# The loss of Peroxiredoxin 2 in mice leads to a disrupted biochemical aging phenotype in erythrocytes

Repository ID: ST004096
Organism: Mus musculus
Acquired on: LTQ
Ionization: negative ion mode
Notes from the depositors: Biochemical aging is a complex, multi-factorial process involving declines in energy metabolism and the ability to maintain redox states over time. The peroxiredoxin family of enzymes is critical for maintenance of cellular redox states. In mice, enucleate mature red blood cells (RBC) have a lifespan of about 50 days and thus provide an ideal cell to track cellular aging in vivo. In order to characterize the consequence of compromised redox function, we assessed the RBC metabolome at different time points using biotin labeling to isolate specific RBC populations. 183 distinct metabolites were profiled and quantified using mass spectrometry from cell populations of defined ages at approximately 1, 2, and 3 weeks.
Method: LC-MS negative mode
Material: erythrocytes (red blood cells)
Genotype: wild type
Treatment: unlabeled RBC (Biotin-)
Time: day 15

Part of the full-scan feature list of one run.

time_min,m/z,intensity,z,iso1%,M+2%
0.68,330.8,1.3e4,-,-,-
0.68,406.7,1.3e4,-,-,-
0.69,145.1,5.0e5,-,-,-
0.69,161.0,3.1e5,1,4,-
0.69,344.6,1.0e5,-,-,-
0.69,366.6,8.1e4,1,14,27
0.69,266.8,8.0e4,-,-,-
0.69,244.2,3.2e4,-,-,-
0.69,588.3,2.5e4,1,51,-
0.69,327.9,2.4e4,-,-,-
0.69,246.9,2.4e4,-,-,-
0.69,448.9,2.4e4,-,-,-
0.69,555.7,2.3e4,-,-,-
0.69,411.9,2.2e4,-,-,-
0.69,481.5,2.2e4,-,-,-
0.69,510.5,2.1e4,-,-,-
0.69,647.6,2.0e4,-,-,-
0.69,504.5,1.9e4,-,-,-
0.69,594.1,1.9e4,-,-,-
0.69,676.4,1.8e4,1,59,-
0.69,474.7,1.8e4,-,-,-
0.69,599.4,1.8e4,-,-,-
0.69,545.3,1.7e4,-,-,-
0.69,595.6,1.7e4,-,-,-
0.69,569.8,1.7e4,-,-,-
0.69,189.1,1.7e4,-,-,-
0.69,538.7,1.7e4,-,-,-
0.69,459.7,1.7e4,-,-,-
0.69,706.3,1.7e4,-,-,-
0.69,384.7,1.6e4,-,-,-
0.69,639.7,1.6e4,-,-,-
0.69,477.8,1.6e4,-,-,-
0.69,526.6,1.6e4,-,-,-
0.69,420.7,1.6e4,-,-,-
0.69,585.5,1.6e4,-,-,-
0.69,282.5,1.5e4,-,-,-
0.69,499.7,1.5e4,-,-,-
0.69,640.7,1.5e4,-,-,-
0.69,638.7,1.5e4,-,-,-
0.69,553.3,1.5e4,-,-,-
0.69,497.8,1.5e4,-,-,-
0.69,513.6,1.4e4,-,-,-
0.69,567.7,1.4e4,-,-,-
0.69,714.9,1.4e4,-,-,-
0.69,650.4,1.4e4,-,-,-
0.69,345.9,1.3e4,-,-,-
0.70,491.7,3.6e4,1,52,-
0.70,559.9,2.3e4,1,50,-
0.70,575.7,2.3e4,-,-,-
0.70,597.8,2.2e4,1,63,-
0.70,503.3,2.1e4,-,-,-
0.70,537.5,2.1e4,-,-,-
0.70,553.8,2.0e4,-,-,-
0.70,772.0,1.9e4,-,-,-
0.70,708.0,1.8e4,-,-,-
0.70,641.6,1.8e4,-,-,-
0.70,551.3,1.7e4,-,-,-
0.70,616.3,1.6e4,-,-,-
0.70,260.2,1.6e4,-,-,-
0.70,547.3,1.6e4,-,-,-
0.70,862.1,1.6e4,-,-,-
0.70,536.5,1.5e4,-,-,-
0.70,540.6,1.5e4,-,-,-
0.70,574.7,1.5e4,-,-,-
0.70,576.6,1.5e4,-,-,-
0.70,822.3,1.5e4,-,-,-
0.70,634.8,1.3e4,-,-,-
0.70,519.0,1.3e4,-,-,-
0.71,151.0,2.0e5,1,6,3
0.71,229.9,4.0e4,-,-,-
0.71,252.0,3.9e4,-,-,-
0.71,391.7,3.1e4,1,28,-
0.71,276.1,2.5e4,-,-,-
0.71,594.8,2.5e4,1,45,-
0.71,578.7,2.4e4,-,-,-
0.71,375.7,2.2e4,-,-,-
0.71,106.4,2.2e4,-,-,-
0.71,628.7,2.0e4,-,-,-
0.71,572.6,1.9e4,-,-,-
0.71,323.9,1.9e4,-,-,-
0.71,245.9,1.9e4,-,-,-
0.71,665.8,1.8e4,-,-,-
0.71,224.1,1.8e4,-,-,-
0.71,637.6,1.7e4,-,-,-
0.71,682.6,1.6e4,-,-,-
0.71,619.5,1.6e4,-,-,-
0.71,737.6,1.6e4,-,-,-
0.71,254.2,1.5e4,-,-,-
0.71,614.8,1.5e4,-,-,-
0.71,510.9,1.5e4,-,-,-
0.71,559.5,1.5e4,1,45,-
0.71,850.0,1.4e4,-,-,-
0.71,753.4,1.4e4,-,-,-
0.71,186.1,1.2e6,1,9,4
0.71,185.2,2.4e5,-,-,-
0.71,270.0,1.6e5,1,15,8
0.71,232.1,1.3e5,1,13,-
0.71,373.0,1.0e5,1,17,9
0.71,395.1,5.3e4,1,20,-
0.71,369.8,5.1e4,1,32,-
0.71,268.0,4.0e4,-,-,-
0.71,219.1,3.8e4,-,-,-
0.71,222.1,3.6e4,1,23,-
0.71,453.7,3.5e4,1,42,-
0.71,291.9,3.5e4,-,-,-
0.71,184.3,3.4e4,-,-,-
0.71,372.1,3.2e4,-,-,-
0.71,556.6,2.8e4,-,-,-
0.71,183.1,2.8e4,-,-,-
0.71,124.1,2.8e4,-,-,-
0.71,434.2,2.4e4,-,-,-
0.71,662.4,1.9e4,-,-,-
0.71,455.7,1.9e4,-,-,-
0.71,413.8,1.8e4,-,-,-
0.71,841.5,1.7e4,-,-,-
0.71,313.8,1.7e4,-,-,-
0.71,225.8,1.7e4,-,-,-
0.71,765.6,1.5e4,-,-,-
0.71,691.2,1.5e4,-,-,-
0.71,607.7,1.5e4,-,-,-
0.71,809.5,1.4e4,-,-,-
0.71,167.1,1.4e4,-,-,-
0.71,601.0,1.4e4,-,-,-
0.71,757.7,1.4e4,1,73,-
0.71,678.7,1.3e4,-,-,-
0.71,291.2,1.3e4,-,-,-
0.71,824.4,1.3e4,-,-,-
0.72,285.9,1.1e5,1,17,13
0.72,269.3,6.2e4,-,-,-
0.72,411.0,5.5e4,1,27,-
0.72,469.6,5.4e4,-,-,-
0.72,307.9,5.2e4,1,14,-
0.72,353.8,4.0e4,-,-,-
0.72,285.0,2.2e4,-,-,-
0.72,385.8,2.2e4,-,-,-
0.72,410.0,2.1e4,-,-,-
0.72,407.8,2.0e4,-,-,-
0.72,591.5,1.9e4,1,41,-
0.72,329.8,1.7e4,-,-,-
0.72,312.2,1.6e4,-,-,-
0.72,694.6,1.6e4,-,-,-
0.72,558.7,1.5e4,-,-,-
0.73,516.8,1.7e4,-,-,-
0.73,394.0,1.3e4,-,-,-
0.74,163.0,2.8e4,-,-,-
0.74,178.1,1.5e4,-,-,-
0.76,173.1,3.1e4,1,21,-
0.77,306.1,3.3e5,1,13,-
0.77,355.1,3.6e4,-,-,-
0.77,328.1,2.8e4,-,-,-
0.77,344.0,2.7e4,1,16,-
0.77,130.2,2.3e4,-,-,-
0.77,354.2,2.0e4,-,-,-
0.78,107.1,1.5e5,-,-,-
0.78,121.1,7.2e4,-,-,-
0.78,105.2,6.0e4,-,-,-
0.78,101.2,4.6e4,-,-,-
0.78,103.2,4.4e4,-,-,-
0.78,102.2,3.0e4,-,-,-
0.78,120.4,2.6e4,-,-,-
0.78,122.3,2.3e4,-,-,-
0.78,119.1,2.3e4,-,-,-
0.78,149.1,2.1e4,-,-,-
0.78,100.2,1.5e4,-,-,-
0.79,255.3,2.3e4,-,-,-
0.79,319.6,1.4e4,-,-,-
0.80,346.1,6.7e4,1,13,4
0.82,228.0,1.7e5,1,15,8
0.82,311.9,1.6e4,1,17,8
0.82,457.0,1.5e4,1,28,18
0.84,150.3,1.5e4,-,-,-
0.95,263.8,5.0e4,1,14,-
1.11,151.1,3.6e5,1,6,6
1.23,168.0,7.4e4,1,11,-
1.23,455.0,6.5e4,1,23,11
1.23,229.8,1.3e4,-,-,-
1.25,135.1,2.9e4,-,-,-
1.32,661.8,4.4e5,1,22,6
1.40,218.1,7.0e4,1,11,3
1.40,133.2,7.7e5,1,7,-
1.40,194.8,4.1e4,1,7,-
1.40,179.0,1.7e4,1,17,-
1.53,138.1,4.7e4,1,12,-
1.81,435.0,3.8e4,1,29,8
1.88,233.9,1.4e4,1,26,-
1.89,172.2,5.4e5,1,10,1
1.89,233.8,2.2e4,1,16,-
1.89,344.9,1.6e4,1,18,-
1.90,171.4,4.9e4,-,-,-
1.93,435.0,1.4e4,1,42,12
2.13,106.5,1.7e4,-,-,-
2.15,208.2,1.9e6,1,12,1
2.15,417.0,2.6e5,1,25,6
2.15,625.7,6.7e4,1,23,9
2.15,253.9,5.3e4,-,-,-
2.15,416.2,4.5e4,-,-,-
2.16,207.3,1.7e5,-,-,-
2.23,359.1,2.4e4,1,28,-
2.66,122.9,1.1e5,-,-,-
2.78,178.1,1.4e4,-,-,-
2.87,213.0,2.5e4,-,-,-
2.87,274.8,1.6e4,1,8,-
2.89,396.8,1.5e5,1,27,-
2.89,261.6,2.6e4,1,15,-
2.90,198.1,2.5e6,1,10,-
2.90,200.1,7.7e5,1,10,1
2.90,398.8,7.6e4,1,24,22
2.90,259.7,7.5e4,1,17,-
2.90,243.9,3.2e4,1,19,-
2.90,258.9,2.8e4,-,-,-
2.90,234.0,1.8e4,1,20,-
2.90,245.8,1.5e4,1,13,5
3.13,242.0,3.9e5,1,14,-
3.13,244.0,3.8e5,1,10,1
3.13,486.7,2.8e4,1,44,-
3.13,484.6,2.0e4,-,-,-
3.13,303.6,1.8e4,-,-,-
3.13,305.7,1.7e4,1,13,-
3.13,488.7,1.5e4,1,16,5
3.14,106.5,1.6e4,-,-,-
3.28,106.5,1.8e4,-,-,-
3.53,106.5,1.6e4,-,-,-
3.67,143.1,2.4e4,-,-,-
3.74,106.5,2.0e4,-,-,-
4.06,314.8,1.3e4,-,-,-
4.06,158.3,3.2e6,1,8,1
4.06,157.5,6.1e5,-,-,-
4.06,204.1,1.8e4,-,-,-
4.07,156.4,4.4e4,-,-,-
4.07,106.4,2.6e4,-,-,-
4.11,143.2,7.3e4,1,19,-
4.11,664.3,2.0e4,1,37,15
4.12,604.1,1.4e4,1,35,17
4.38,512.2,1.0e5,1,28,8
4.38,106.4,2.3e4,-,-,-
4.39,228.9,2.2e4,1,13,-
4.46,347.9,3.5e4,1,14,5
4.53,106.4,2.6e4,-,-,-
4.61,157.2,7.1e4,-,-,-
4.61,211.1,1.5e4,-,-,-
4.65,293.1,2.5e5,1,17,2
4.69,243.2,2.7e5,1,14,2
4.72,375.0,2.3e4,1,22,-
4.75,305.1,3.3e4,1,24,4
4.81,424.8,3.9e4,1,9,-
4.81,362.9,2.1e4,-,-,-
4.81,311.1,2.3e4,1,29,-
4.84,299.3,1.4e4,1,26,12
4.85,313.2,4.0e4,1,23,9
4.87,345.5,1.5e4,1,17,-
4.92,250.9,1.6e4,-,-,-
4.93,190.3,6.1e6,1,11,1
4.93,189.5,1.5e6,-,-,-
4.93,188.5,1.4e5,-,-,-
4.93,236.1,3.5e4,1,19,-
4.93,106.4,3.4e4,-,-,-
4.93,381.2,3.3e4,1,25,-
4.93,380.4,2.3e4,-,-,-
4.94,257.3,1.8e4,1,16,15
4.94,187.3,1.7e4,-,-,-
4.96,297.2,8.1e4,1,17,-
4.96,171.2,4.8e4,-,-,-
5.01,645.0,2.5e4,1,40,10
5.01,339.3,1.6e4,-,-,-
5.02,474.7,6.6e4,1,10,3
5.02,412.9,2.9e4,1,9,-
5.05,257.2,1.5e4,1,24,-
5.06,407.3,4.6e4,1,30,6
5.06,211.1,1.7e4,-,-,-
5.06,447.2,1.6e4,1,26,23
5.07,271.2,4.8e4,1,18,-
5.07,279.2,2.9e4,1,17,-
5.07,291.9,2.4e4,-,-,-
5.07,340.6,1.9e4,-,-,-
5.08,339.2,6.0e4,-,-,-
5.10,330.6,2.3e4,-,-,-
5.11,341.2,2.4e4,1,21,-
5.11,377.2,1.8e4,-,-,-
5.11,337.6,1.3e4,-,-,-
5.12,277.1,2.4e5,1,19,-
5.12,338.7,1.2e5,1,19,-
5.12,185.2,2.9e4,-,-,-
5.13,353.2,1.9e4,-,-,-
5.14,249.2,1.8e5,1,19,-
5.14,310.9,1.7e5,-,-,-
5.14,149.1,2.8e4,-,-,-
5.14,194.1,2.6e4,-,-,-
5.14,310.3,2.1e4,-,-,-
5.15,742.2,2.4e4,1,31,19
5.15,106.0,1.7e4,-,-,-
5.16,325.3,1.3e4,-,-,-
5.17,362.7,1.8e4,1,22,-
5.17,367.3,5.0e4,1,22,-
5.17,378.5,2.1e4,-,-,-
5.17,266.4,1.4e4,-,-,-
5.18,290.2,1.8e4,-,-,-
5.18,726.3,1.4e4,1,45,18
5.19,463.1,1.5e4,-,-,-
5.20,463.7,2.1e4,-,-,-
5.20,402.2,2.1e4,-,-,-
5.21,222.4,3.0e4,1,23,-
5.22,381.3,2.1e5,1,27,4
5.22,199.2,2.8e5,1,13,-
5.24,646.1,2.0e5,1,37,-
5.24,632.1,4.4e4,1,37,10
5.24,322.4,2.9e4,-,-,-
5.24,315.4,2.3e4,-,-,-
5.24,644.1,1.3e4,-,-,-
5.24,323.1,1.3e4,-,-,-
5.24,235.2,1.3e4,-,-,-
5.25,456.5,3.8e5,1,17,4
5.25,412.9,7.1e4,-,-,-
5.25,124.1,4.9e4,-,-,-
5.25,455.4,4.4e4,-,-,-
5.25,474.8,1.9e4,-,-,-
5.26,395.3,3.4e4,1,34,-
5.26,397.3,2.2e4,-,-,-
5.26,478.1,1.8e4,1,48,-
5.26,474.4,1.7e4,-,-,-
5.26,453.3,1.3e4,-,-,-
5.27,297.3,6.7e4,1,29,-
5.27,265.2,2.7e4,1,29,-
5.27,250.4,2.5e4,1,29,-
5.27,296.4,2.5e4,-,-,-
5.27,357.0,1.9e4,-,-,-
5.27,366.4,1.8e4,-,-,-
5.27,225.2,3.3e4,1,21,-
5.27,339.3,1.4e4,-,-,-
5.28,113.1,2.4e4,-,-,-
5.28,198.2,1.5e4,-,-,-
5.28,179.1,1.4e4,-,-,-
5.28,238.4,1.3e4,-,-,-
5.29,213.2,4.8e7,1,12,1
5.29,426.9,4.1e6,1,25,4
5.29,426.1,5.8e5,-,-,-
5.29,258.9,3.2e5,1,18,-
5.29,425.3,9.2e4,-,-,-
5.29,439.4,4.5e4,1,21,21
5.29,854.3,3.2e4,-,-,-
5.29,274.2,3.1e4,-,-,-
5.29,765.5,2.9e4,1,51,-
5.29,361.2,2.1e4,-,-,-
5.29,441.7,2.0e4,-,-,-
5.29,476.9,1.7e4,-,-,-
5.29,307.1,1.6e4,-,-,-
5.29,464.0,1.5e4,-,-,-
5.29,532.2,1.5e4,-,-,-
5.29,818.2,1.5e4,-,-,-
5.29,146.2,1.5e4,-,-,-
5.29,597.5,1.4e4,-,-,-
5.29,561.3,1.4e4,-,-,-
5.29,603.3,1.3e4,-,-,-
5.29,442.3,1.3e4,-,-,-
5.29,855.4,3.0e4,1,20,-
5.29,857.5,2.6e4,-,-,-
5.29,379.1,1.8e4,-,-,-
5.29,424.3,1.8e4,-,-,-
5.29,449.3,1.7e4,-,-,-
5.29,328.4,1.6e4,-,-,-
5.29,323.3,1.4e4,-,-,-
5.29,411.5,1.4e4,-,-,-
5.29,335.1,1.3e4,-,-,-
5.29,834.4,1.3e4,-,-,-
5.30,277.2,9.0e4,1,26,-
5.30,106.3,3.8e4,-,-,-
5.30,275.0,2.8e4,-,-,-
5.30,310.5,2.7e4,-,-,-
5.30,267.2,2.5e4,1,19,-
5.30,485.4,1.5e4,-,-,-
5.30,400.2,1.5e4,-,-,-
5.31,299.3,9.4e4,-,-,-
5.31,338.9,7.8e4,1,23,18
5.31,460.6,3.4e4,1,20,11
5.31,399.3,2.6e4,-,-,-
5.31,547.6,1.6e4,-,-,-
5.31,164.2,1.4e4,-,-,-
5.31,359.1,2.8e4,-,-,-
5.31,383.1,2.5e4,-,-,-
5.31,398.7,2.4e4,-,-,-
5.31,444.7,2.1e4,-,-,-
5.31,459.4,1.4e4,-,-,-
5.32,311.2,1.6e5,1,16,11
5.32,385.2,8.4e4,1,28,14
5.32,372.7,6.1e4,1,23,-
5.32,409.4,5.1e4,1,36,16
5.32,384.5,3.1e4,-,-,-
5.32,382.9,2.8e4,-,-,-
5.32,175.1,2.2e4,-,-,-
5.33,233.2,1.6e4,-,-,-
5.34,239.3,4.0e4,1,14,-
5.34,505.8,2.0e4,-,-,-
5.34,423.4,1.5e4,-,-,-
5.34,384.1,1.4e4,-,-,-
5.35,254.4,1.7e7,1,14,2
5.35,253.5,6.7e6,-,-,-
5.35,252.6,1.5e6,-,-,-
5.35,509.3,1.3e6,1,19,4
5.35,508.3,7.9e5,-,-,-
5.35,507.3,2.7e5,-,-,-
5.35,300.2,8.3e4,-,-,-
